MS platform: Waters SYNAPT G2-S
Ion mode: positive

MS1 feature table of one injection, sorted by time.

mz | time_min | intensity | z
164.930 | 9.49 | 2.9e2 | -
365.107 | 9.49 | 2.8e2 | -
229.068 | 9.49 | 2.3e2 | -
114.067 | 9.55 | 1.2e3 | -
268.850 | 9.55 | 6.5e2 | -
427.300 | 9.55 | 6.0e2 | -
226.158 | 9.55 | 5.2e2 | -
415.282 | 9.55 | 3.6e2 | -
114.092 | 9.55 | 3.6e2 | -
152.023 | 9.55 | 3.4e2 | -
488.873 | 9.55 | 2.2e2 | -
301.075 | 9.62 | 1.7e3 | -
200.863 | 9.62 | 1.4e3 | -
360.243 | 9.62 | 1.1e3 | -
236.167 | 9.62 | 9.8e2 | -
216.837 | 9.62 | 6.8e2 | -
231.121 | 9.62 | 6.7e2 | -
336.836 | 9.62 | 5.8e2 | -
353.209 | 9.62 | 5.1e2 | -
793.562 | 9.62 | 5.0e2 | -
329.228 | 9.62 | 4.9e2 | -
399.249 | 9.62 | 4.6e2 | -
104.071 | 9.62 | 4.2e2 | -
128.954 | 9.62 | 3.6e2 | -
133.077 | 9.62 | 3.5e2 | -
664.514 | 9.62 | 3.5e2 | -
285.203 | 9.68 | 6.2e2 | -
258.821 | 9.68 | 4.2e2 | -
270.978 | 9.68 | 4.1e2 | -
136.048 | 9.68 | 3.8e2 | -
650.848 | 9.68 | 3.8e2 | -
540.799 | 9.68 | 3.6e2 | -
299.111 | 9.68 | 3.4e2 | -
284.822 | 9.68 | 3.4e2 | -
141.068 | 9.68 | 2.5e2 | -
165.048 | 9.68 | 2.5e2 | -
205.145 | 9.68 | 2.4e2 | -
381.105 | 9.68 | 2.3e2 | -
114.894 | 9.68 | 2.2e2 | -
282.221 | 9.76 | 1.4e3 | -
383.276 | 9.76 | 1.1e3 | -
522.595 | 9.76 | 1.0e3 | -
245.100 | 9.76 | 1.0e3 | -
301.162 | 9.76 | 8.6e2 | -
549.412 | 9.76 | 8.5e2 | -
441.319 | 9.76 | 5.0e2 | -
245.138 | 9.76 | 4.3e2 | -
293.172 | 9.76 | 4.0e2 | -
376.217 | 9.76 | 3.2e2 | -
277.105 | 9.76 | 2.6e2 | -
465.171 | 9.76 | 2.6e2 | -
414.215 | 9.76 | 2.2e2 | -
250.178 | 9.82 | 1.0e3 | -
164.106 | 9.82 | 4.9e2 | -
166.110 | 9.82 | 4.6e2 | -
598.833 | 9.82 | 3.1e2 | -
172.152 | 9.82 | 2.8e2 | -
445.168 | 9.82 | 2.1e2 | -
489.188 | 9.82 | 1.8e2 | -
261.131 | 9.90 | 1.3e3 | -
207.111 | 9.90 | 8.5e2 | -
498.899 | 9.90 | 6.1e2 | -
718.834 | 9.90 | 5.4e2 | -
151.097 | 9.90 | 5.3e2 | -
352.807 | 9.90 | 4.0e2 | -
708.808 | 9.90 | 3.9e2 | -
373.221 | 9.90 | 3.9e2 | -
359.204 | 9.90 | 3.8e2 | -
621.272 | 9.90 | 3.5e2 | -
786.822 | 9.90 | 3.3e2 | -
156.080 | 9.90 | 3.2e2 | -
180.102 | 9.90 | 3.2e2 | -
358.369 | 9.90 | 3.1e2 | -
126.090 | 9.90 | 2.9e2 | -
640.818 | 9.90 | 2.8e2 | -
152.082 | 9.90 | 2.8e2 | -
207.096 | 9.90 | 2.6e2 | -
240.233 | 9.90 | 2.0e2 | -
138.056 | 9.96 | 5.1e2 | -
449.198 | 9.96 | 4.8e2 | -
135.092 | 9.96 | 4.8e2 | -
472.813 | 9.96 | 3.5e2 | -
185.888 | 9.96 | 3.0e2 | -
153.068 | 9.96 | 2.8e2 | -
126.078 | 9.96 | 2.8e2 | -
122.072 | 9.96 | 2.5e2 | -
176.081 | 9.96 | 2.0e2 | -
163.097 | 10.01 | 5.4e2 | -
302.078 | 10.01 | 4.8e2 | -
231.118 | 10.01 | 4.4e2 | -
285.129 | 10.01 | 4.2e2 | -
249.146 | 10.01 | 3.6e2 | -
291.156 | 10.01 | 3.5e2 | -
166.134 | 10.01 | 2.6e2 | -
401.209 | 10.01 | 2.2e2 | -
429.314 | 10.01 | 2.1e2 | -
111.092 | 10.09 | 8.0e2 | -
405.172 | 10.09 | 7.9e2 | -
274.170 | 10.09 | 6.4e2 | -
175.132 | 10.09 | 6.1e2 | -
178.123 | 10.09 | 4.7e2 | -
289.125 | 10.09 | 4.6e2 | -
226.159 | 10.09 | 4.5e2 | -
204.123 | 10.09 | 4.5e2 | -
167.081 | 10.09 | 4.4e2 | -
349.181 | 10.09 | 3.8e2 | -
199.094 | 10.09 | 2.5e2 | -
292.072 | 10.09 | 2.3e2 | -
243.084 | 10.09 | 2.2e2 | -
218.156 | 10.09 | 2.1e2 | -
524.822 | 10.09 | 1.7e2 | -
257.136 | 10.15 | 1.3e3 | -
303.104 | 10.15 | 5.0e2 | -
356.191 | 10.15 | 2.2e2 | -
377.176 | 10.15 | 1.8e2 | -
397.293 | 10.23 | 7.7e2 | -
284.295 | 10.23 | 7.4e2 | -
224.029 | 10.23 | 6.7e2 | -
194.129 | 10.23 | 4.4e2 | -
338.109 | 10.23 | 2.4e2 | -
385.235 | 10.23 | 2.3e2 | -
360.240 | 10.29 | 7.0e2 | -
239.088 | 10.29 | 5.7e2 | -
566.885 | 10.29 | 5.2e2 | -
137.071 | 10.29 | 4.4e2 | -
289.153 | 10.29 | 4.3e2 | -
163.123 | 10.29 | 3.9e2 | -
192.114 | 10.29 | 3.6e2 | -
232.171 | 10.29 | 3.3e2 | -
349.271 | 10.36 | 1.4e3 | -
243.120 | 10.36 | 1.1e3 | -
233.078 | 10.36 | 7.8e2 | -
550.621 | 10.36 | 7.0e2 | -
166.109 | 10.36 | 5.0e2 | -
152.022 | 10.36 | 3.5e2 | -
350.268 | 10.36 | 3.4e2 | -
246.206 | 10.36 | 3.2e2 | -
488.872 | 10.36 | 3.0e2 | -
175.124 | 10.36 | 2.7e2 | -
309.206 | 10.36 | 2.1e2 | -
367.152 | 10.42 | 6.3e2 | -
313.159 | 10.42 | 4.1e2 | -
524.359 | 10.48 | 1.5e3 | 2
273.094 | 10.48 | 1.5e3 | -
185.114 | 10.48 | 9.2e2 | -
187.095 | 10.48 | 6.0e2 | -
175.098 | 10.48 | 3.5e2 | -
336.126 | 10.48 | 3.1e2 | -
166.086 | 10.48 | 2.6e2 | -
149.023 | 10.56 | 8.8e2 | -
441.352 | 10.56 | 5.0e2 | -
598.836 | 10.56 | 4.1e2 | -
176.118 | 10.61 | 7.2e2 | -
241.177 | 10.61 | 3.6e2 | -
130.159 | 10.61 | 3.6e2 | -
121.077 | 10.61 | 2.6e2 | -
205.145 | 10.61 | 2.6e2 | -
553.379 | 10.69 | 1.4e3 | -
125.108 | 10.69 | 1.3e3 | -
361.146 | 10.69 | 1.2e3 | -
271.188 | 10.69 | 7.6e2 | -
168.113 | 10.69 | 6.4e2 | -
255.120 | 10.69 | 6.2e2 | -
285.130 | 10.69 | 5.2e2 | -
138.092 | 10.69 | 5.2e2 | -
193.132 | 10.69 | 4.7e2 | -
430.240 | 10.69 | 4.6e2 | -
313.163 | 10.69 | 4.1e2 | -
157.084 | 10.69 | 4.1e2 | -
385.294 | 10.69 | 4.1e2 | -
307.188 | 10.69 | 4.0e2 | -
154.098 | 10.69 | 3.6e2 | -
167.118 | 10.69 | 3.6e2 | -
352.103 | 10.69 | 3.2e2 | -
817.664 | 10.69 | 3.1e2 | -
329.226 | 10.69 | 2.9e2 | -
261.145 | 10.69 | 2.6e2 | -
172.112 | 10.69 | 2.4e2 | -
211.096 | 10.69 | 2.1e2 | -
271.113 | 10.69 | 1.7e2 | -
357.146 | 10.75 | 1.8e3 | -
123.092 | 10.75 | 1.6e3 | -
261.109 | 10.75 | 1.5e3 | -
174.128 | 10.75 | 1.1e3 | -
138.103 | 10.75 | 9.9e2 | -
373.119 | 10.75 | 9.3e2 | -
149.082 | 10.75 | 6.1e2 | -
178.123 | 10.75 | 5.3e2 | -
152.118 | 10.75 | 5.0e2 | -
245.136 | 10.75 | 4.9e2 | -
425.131 | 10.75 | 4.4e2 | -
347.131 | 10.75 | 4.3e2 | -
227.126 | 10.75 | 3.9e2 | -
438.855 | 10.75 | 3.1e2 | -
208.134 | 10.75 | 2.9e2 | -
339.158 | 10.75 | 2.8e2 | -
776.791 | 10.75 | 2.6e2 | -
235.130 | 10.75 | 2.6e2 | -
285.289 | 10.75 | 2.3e2 | -
353.208 | 10.75 | 2.2e2 | -
128.954 | 10.75 | 2.0e2 | -
582.861 | 10.83 | 1.0e3 | -
294.938 | 10.83 | 5.4e2 | -
530.846 | 10.83 | 5.1e2 | -
326.888 | 10.83 | 4.8e2 | -
191.129 | 10.83 | 4.7e2 | -
147.092 | 10.83 | 4.4e2 | -
204.125 | 10.83 | 4.4e2 | -
441.107 | 10.83 | 4.0e2 | -
190.109 | 10.83 | 3.6e2 | -
180.102 | 10.83 | 3.3e2 | -
262.178 | 10.83 | 2.9e2 | -
556.858 | 10.83 | 2.6e2 | -
178.159 | 10.83 | 2.4e2 | -
327.251 | 10.83 | 2.1e2 | -
286.309 | 10.83 | 1.9e2 | -
128.083 | 10.83 | 1.7e2 | -
126.066 | 10.83 | 1.6e2 | -
377.120 | 10.89 | 5.4e2 | -
802.794 | 10.89 | 3.9e2 | -
192.139 | 10.89 | 3.7e2 | -
287.146 | 10.89 | 3.5e2 | -
421.146 | 10.89 | 3.2e2 | -
124.923 | 10.89 | 3.0e2 | -
189.050 | 10.89 | 2.8e2 | -
582.399 | 10.94 | 9.5e2 | -
666.823 | 10.94 | 5.0e2 | -
124.076 | 10.94 | 4.5e2 | -
355.287 | 10.94 | 3.6e2 | -
818.770 | 10.94 | 3.5e2 | -
203.128 | 10.94 | 2.9e2 | -
108.949 | 10.94 | 1.8e2 | -
490.916 | 10.94 | 1.8e2 | -
149.108 | 11.02 | 3.7e2 | -
410.845 | 11.02 | 3.3e2 | -
221.163 | 11.02 | 3.3e2 | -
191.093 | 11.02 | 2.7e2 | -
614.811 | 11.02 | 2.1e2 | -
582.862 | 11.08 | 6.7e2 | -
333.094 | 11.08 | 4.7e2 | -
702.862 | 11.08 | 3.8e2 | -
640.815 | 11.08 | 2.8e2 | -
141.103 | 11.08 | 2.4e2 | -
113.071 | 11.08 | 2.2e2 | -
355.153 | 11.16 | 7.3e2 | -
216.131 | 11.16 | 3.8e2 | -
838.833 | 11.16 | 2.3e2 | -
362.149 | 11.16 | 2.2e2 | -
309.205 | 11.16 | 2.2e2 | -
126.110 | 11.16 | 2.1e2 | -
376.216 | 11.16 | 2.1e2 | -
705.504 | 11.16 | 2.0e2 | -
265.141 | 11.16 | 2.0e2 | -
264.843 | 11.16 | 1.9e2 | -
174.090 | 11.16 | 1.6e2 | -
608.941 | 11.21 | 8.7e2 | -
634.873 | 11.21 | 5.3e2 | -
734.806 | 11.21 | 4.8e2 | -
202.134 | 11.21 | 2.7e2 | -
520.818 | 11.21 | 2.2e2 | -
403.362 | 11.21 | 1.8e2 | -
144.104 | 11.21 | 1.6e2 | -
107.967 | 11.21 | 1.6e2 | -
462.861 | 11.29 | 9.8e2 | -
566.888 | 11.29 | 7.9e2 | -
257.099 | 11.29 | 2.6e2 | -
320.862 | 11.29 | 2.4e2 | -
354.286 | 11.35 | 8.1e2 | -
787.583 | 11.35 | 4.4e2 | -
199.096 | 11.35 | 2.4e2 | -
284.331 | 11.35 | 2.4e2 | -
377.176 | 11.35 | 2.3e2 | -
188.119 | 11.35 | 2.2e2 | -
305.157 | 11.41 | 6.1e2 | -
786.824 | 11.41 | 4.4e2 | -
373.219 | 11.41 | 3.8e2 | -
161.107 | 11.41 | 3.4e2 | -
277.104 | 11.41 | 3.3e2 | -
366.141 | 11.41 | 3.3e2 | -
368.426 | 11.41 | 2.7e2 | -
162.103 | 11.49 | 8.6e2 | -
192.175 | 11.49 | 3.3e2 | -
286.951 | 11.49 | 3.2e2 | -
750.783 | 11.49 | 2.9e2 | -
167.080 | 11.49 | 2.8e2 | -
220.145 | 11.49 | 2.7e2 | -
792.766 | 11.49 | 2.6e2 | -
122.071 | 11.49 | 2.4e2 | -
179.064 | 11.54 | 1.3e3 | -
137.108 | 11.54 | 9.4e2 | -
354.284 | 11.54 | 8.6e2 | -
109.076 | 11.54 | 8.5e2 | -
637.964 | 11.54 | 8.0e2 | -
200.865 | 11.54 | 4.5e2 | -
207.124 | 11.54 | 3.7e2 | -
613.691 | 11.54 | 3.6e2 | 3
333.335 | 11.54 | 3.3e2 | -
356.191 | 11.54 | 3.2e2 | -
624.845 | 11.54 | 2.6e2 | -
546.821 | 11.54 | 2.1e2 | -
478.842 | 11.54 | 2.1e2 | -
705.130 | 11.62 | 1.7e3 | 1
608.367 | 11.62 | 6.7e2 | -
593.691 | 11.62 | 5.7e2 | 3
164.118 | 11.62 | 5.3e2 | -
610.019 | 11.62 | 4.8e2 | 3
595.681 | 11.62 | 4.5e2 | -
148.113 | 11.62 | 4.4e2 | -
190.134 | 11.62 | 3.7e2 | -
218.140 | 11.62 | 2.7e2 | -
329.229 | 11.62 | 2.5e2 | -
283.226 | 11.62 | 2.4e2 | -
102.128 | 11.62 | 2.0e2 | -
595.345 | 11.68 | 8.4e2 | -
615.343 | 11.68 | 5.1e2 | 3
585.997 | 11.68 | 4.7e2 | 3
562.693 | 11.68 | 3.6e2 | 3
181.109 | 11.68 | 3.4e2 | -
380.898 | 11.68 | 2.8e2 | -
221.140 | 11.68 | 2.2e2 | -
631.113 | 11.76 | 1.5e3 | -
556.644 | 11.76 | 1.0e3 | 3
600.671 | 11.76 | 9.7e2 | -
579.349 | 11.76 | 9.4e2 | -
571.320 | 11.76 | 8.9e2 | 3
569.666 | 11.76 | 8.8e2 | 3
580.671 | 11.76 | 7.1e2 | 3
564.679 | 11.76 | 7.0e2 | -
565.992 | 11.76 | 6.4e2 | 3
584.342 | 11.76 | 6.0e2 | 3
549.666 | 11.76 | 6.0e2 | -
579.014 | 11.76 | 5.1e2 | -
634.653 | 11.76 | 4.9e2 | -
576.644 | 11.76 | 4.7e2 | -
590.622 | 11.76 | 4.6e2 | 3
610.621 | 11.76 | 4.3e2 | 3
605.297 | 11.76 | 4.2e2 | -
289.068 | 11.76 | 3.9e2 | -
620.307 | 11.76 | 3.9e2 | -
521.968 | 11.76 | 3.5e2 | -
410.849 | 11.76 | 3.4e2 | -
601.337 | 11.76 | 3.4e2 | -
595.951 | 11.76 | 3.2e2 | 3
551.320 | 11.81 | 7.1e2 | 3
152.119 | 11.81 | 5.9e2 | -
779.148 | 11.81 | 5.4e2 | -
536.645 | 11.81 | 5.1e2 | 3
485.302 | 11.81 | 4.6e2 | -
180.113 | 11.81 | 4.6e2 | -
708.808 | 11.81 | 4.3e2 | -
591.317 | 11.81 | 3.8e2 | -
608.702 | 11.81 | 3.5e2 | -
163.123 | 11.81 | 3.4e2 | -
749.447 | 11.81 | 2.8e2 | 2
166.122 | 11.81 | 2.5e2 | -
157.086 | 11.81 | 2.2e2 | -
141.069 | 11.81 | 2.0e2 | -
830.410 | 11.87 | 7.5e2 | 2
114.067 | 11.87 | 7.1e2 | -
759.221 | 11.87 | 5.9e2 | -
786.387 | 11.87 | 5.3e2 | 2
757.433 | 11.87 | 4.8e2 | -
780.145 | 11.87 | 4.6e2 | 1
165.102 | 11.87 | 4.3e2 | -
683.906 | 11.87 | 4.1e2 | -
808.400 | 11.87 | 3.8e2 | -
280.096 | 11.87 | 3.6e2 | -
156.081 | 11.87 | 3.4e2 | -
734.813 | 11.87 | 3.1e2 | -
845.702 | 11.87 | 3.0e2 | -
206.130 | 11.87 | 2.9e2 | -
758.219 | 11.95 | 7.2e2 | -
713.405 | 11.95 | 6.2e2 | -
666.987 | 11.95 | 5.8e2 | -
771.458 | 11.95 | 5.4e2 | -
705.419 | 11.95 | 5.2e2 | 2
691.393 | 11.95 | 4.5e2 | -
735.920 | 11.95 | 4.0e2 | -
746.968 | 11.95 | 3.7e2 | -
778.895 | 11.95 | 3.3e2 | -
400.216 | 11.95 | 2.8e2 | -
271.151 | 12.01 | 8.8e2 | -
727.431 | 12.01 | 5.4e2 | -
742.361 | 12.01 | 4.9e2 | -
680.929 | 12.01 | 4.3e2 | 2
661.393 | 12.01 | 3.7e2 | -
764.876 | 12.01 | 3.4e2 | -
786.819 | 12.01 | 3.3e2 | -
132.081 | 12.01 | 2.6e2 | -
375.214 | 12.09 | 1.1e3 | -
483.178 | 12.09 | 8.4e2 | -
436.858 | 12.09 | 5.7e2 | -
399.179 | 12.09 | 4.2e2 | -
285.201 | 12.09 | 3.8e2 | -
194.129 | 12.09 | 3.5e2 | -
343.174 | 12.09 | 3.5e2 | -
178.097 | 12.09 | 3.5e2 | -
572.831 | 12.09 | 3.4e2 | -
165.048 | 12.09 | 3.0e2 | -
551.630 | 12.09 | 2.2e2 | -
